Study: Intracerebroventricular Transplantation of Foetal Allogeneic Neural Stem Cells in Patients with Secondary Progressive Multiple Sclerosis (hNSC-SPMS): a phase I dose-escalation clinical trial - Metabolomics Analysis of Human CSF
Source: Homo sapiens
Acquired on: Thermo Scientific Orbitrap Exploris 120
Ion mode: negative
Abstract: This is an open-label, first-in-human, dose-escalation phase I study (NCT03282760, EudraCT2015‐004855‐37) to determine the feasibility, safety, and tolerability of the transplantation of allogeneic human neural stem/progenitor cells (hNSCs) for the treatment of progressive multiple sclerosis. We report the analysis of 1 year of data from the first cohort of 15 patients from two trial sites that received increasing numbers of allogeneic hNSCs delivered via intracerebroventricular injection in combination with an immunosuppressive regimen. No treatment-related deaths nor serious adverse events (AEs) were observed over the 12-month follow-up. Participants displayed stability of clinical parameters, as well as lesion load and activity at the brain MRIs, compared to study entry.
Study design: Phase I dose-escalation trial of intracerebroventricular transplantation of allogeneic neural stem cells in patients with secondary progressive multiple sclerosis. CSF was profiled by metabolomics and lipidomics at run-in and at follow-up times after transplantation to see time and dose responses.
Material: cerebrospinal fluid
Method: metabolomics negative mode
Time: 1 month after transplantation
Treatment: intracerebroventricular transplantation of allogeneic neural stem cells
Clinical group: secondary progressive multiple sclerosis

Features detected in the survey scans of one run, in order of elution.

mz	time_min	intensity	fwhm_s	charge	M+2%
65.0145	2.41	4.7e5	2	-	-
419.0507	2.41	3.3e5	2	-	-
309.1742	2.41	8.6e4	2	-	-
437.0249	2.41	1.0e6	2	-	-
581.1040	2.41	9.8e5	1	1	-
539.0936	2.41	9.4e5	2	1	31
495.0488	2.41	4.8e5	1	-	-
467.0540	2.41	3.9e5	2	-	-
305.9637	2.41	3.9e5	2	-	-
531.0461	2.41	3.7e5	2	-	-
453.0370	2.41	3.6e5	2	-	-
860.0913	2.41	1.9e5	2	-	-
637.0338	2.42	1.3e6	2	1	-
232.9247	2.42	2.7e5	2	-	-
629.1249	2.42	2.5e5	1	-	-
821.1159	2.42	2.3e5	5	-	-
822.1164	2.42	2.0e5	2	-	-
664.0538	2.42	1.6e5	2	-	-
507.1214	2.42	1.3e5	1	-	-
92.0252	2.42	2.2e5	3	-	-
525.0414	2.42	1.7e5	2	-	-
134.8946	2.43	1.0e6	1	-	-
159.9393	2.43	7.6e5	12	-	-
136.8631	2.43	4.3e5	2	-	-
583.0286	2.43	2.9e5	2	-	-
506.0513	2.43	2.6e5	2	-	-
785.0534	2.43	1.8e5	2	-	-
168.0446	2.43	1.8e5	2	-	-
745.1912	2.43	6.6e5	3	-	-
205.1598	2.43	6.5e5	1	-	-
166.0468	2.43	2.9e5	2	-	-
317.0787	2.43	2.9e5	3	-	-
444.2449	2.43	1.7e5	9	-	-
250.1448	2.44	1.3e6	1	-	-
636.0369	2.44	1.1e6	1	-	-
300.0256	2.44	6.4e5	2	-	-
93.0013	2.44	4.3e5	3	-	-
385.1153	2.44	3.9e5	1	-	-
169.0344	2.44	3.4e5	2	-	-
243.0533	2.44	3.4e5	2	-	-
662.0560	2.44	2.9e5	2	-	-
434.3205	2.44	2.2e5	2	-	-
512.3617	2.44	2.1e5	4	-	-
160.9374	2.44	1.8e5	5	-	-
817.1579	2.44	1.5e5	14	-	-
656.0685	2.44	1.3e5	2	-	-
599.1145	2.44	1.1e6	1	-	-
585.0991	2.44	1.0e6	1	-	-
604.0857	2.44	8.1e5	1	-	-
510.0645	2.44	6.9e5	1	-	-
241.0390	2.44	6.5e5	2	-	-
317.0723	2.44	5.9e5	3	-	-
581.1039	2.44	5.8e5	1	-	-
602.1107	2.44	2.6e5	1	-	-
317.0549	2.44	2.1e5	2	-	-
282.9952	2.44	1.8e5	2	-	-
74.9907	2.45	8.6e5	3	-	-
168.0373	2.45	8.0e5	3	-	-
433.0121	2.45	3.6e5	2	-	-
597.0813	2.45	2.5e5	3	-	-
509.2610	2.45	1.9e5	5	-	-
389.1009	2.45	1.8e5	1	-	-
285.0652	2.45	1.8e5	4	-	-
167.0201	2.45	1.5e5	2	-	-
119.9329	2.45	1.4e5	4	-	-
160.9433	2.45	1.3e5	2	-	-
433.0664	2.45	1.2e6	1	-	-
573.0909	2.45	1.0e6	2	1	-
92.0216	2.45	9.5e5	3	-	-
745.1183	2.45	9.0e5	2	1	48
509.1006	2.45	9.0e5	1	1	-
523.0621	2.45	8.0e5	1	1	-
523.1166	2.45	7.9e5	1	-	-
445.3535	2.45	7.5e5	4	-	-
445.0844	2.45	6.0e5	1	-	-
421.3089	2.45	5.7e5	2	-	-
781.0951	2.45	5.6e5	2	1	87
503.0658	2.45	4.5e5	1	-	-
136.8631	2.45	3.9e5	2	-	-
655.0681	2.45	3.8e5	2	-	-
227.0588	2.45	3.7e5	3	-	-
726.1783	2.45	3.6e5	2	1	-
561.0358	2.45	3.3e5	2	-	-
431.3379	2.45	3.0e5	2	-	-
303.0026	2.45	2.8e5	1	-	-
583.0834	2.45	2.5e5	1	-	-
359.0839	2.45	2.5e5	4	-	-
773.2041	2.45	2.4e5	3	-	-
598.0810	2.45	2.0e5	1	-	-
159.9424	2.45	1.8e5	3	-	-
277.1844	2.45	1.2e5	7	-	-
507.1214	2.45	1.1e5	4	-	-
448.0634	2.46	6.4e5	2	-	-
733.0647	2.46	5.2e5	3	-	-
859.0910	2.46	4.9e5	2	-	-
417.2857	2.46	4.4e5	2	-	-
409.2541	2.46	4.2e5	1	-	-
99.9257	2.46	3.9e5	10	-	-
858.0927	2.46	3.3e5	2	-	-
560.0387	2.46	3.3e5	2	-	-
